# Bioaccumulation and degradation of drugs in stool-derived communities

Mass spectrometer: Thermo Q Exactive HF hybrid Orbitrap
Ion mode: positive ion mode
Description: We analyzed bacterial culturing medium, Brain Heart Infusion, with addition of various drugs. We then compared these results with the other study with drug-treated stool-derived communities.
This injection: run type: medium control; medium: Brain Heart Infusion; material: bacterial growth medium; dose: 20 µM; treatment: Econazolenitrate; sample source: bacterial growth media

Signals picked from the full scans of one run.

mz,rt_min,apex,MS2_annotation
214.0896,0.34,1.2e8,
113.9639,0.34,2.8e7,
114.0915,0.34,1.5e7,
121.9663,0.34,1.2e7,
105.9541,0.34,6.2e6,
139.9633,0.34,5.7e6,
123.9645,0.34,4.9e6,
144.9821,0.34,1.7e8,
287.8889,0.34,2.9e7,
159.9692,0.34,2.2e7,
97.9691,0.34,1.3e7,
305.8994,0.34,1.3e7,
110.0203,0.34,1.3e7,
182.9852,0.35,1.2e8,
328.9155,0.35,2.2e7,
163.1329,0.35,8.5e6,
180.9898,0.35,8.0e6,
186.9810,0.35,7.2e6,
139.9879,0.35,6.6e6,
132.1020,0.36,1.3e7,
138.9954,0.36,1.1e7,
589.3971,0.36,1.2e7,C33H57N4OS2+
385.2456,0.38,4.7e7,C19H37N4S2+
569.4060,0.38,7.1e6,
459.2406,0.40,5.7e6,
431.2092,0.40,6.8e6,
390.3214,0.41,1.0e7,
199.1126,0.41,7.7e6,
327.2531,0.41,5.7e6,
222.1852,0.41,5.6e6,
432.2382,0.42,9.0e7,
415.2116,0.42,3.8e7,
460.2697,0.42,1.8e7,
137.1074,0.42,1.8e7,C8H13N2+
362.2900,0.42,7.8e6,
797.2344,0.42,6.9e6,
123.0918,0.42,2.0e7,
461.2943,0.42,7.8e6,
381.0324,0.43,9.7e8,
385.0261,0.43,2.9e8,
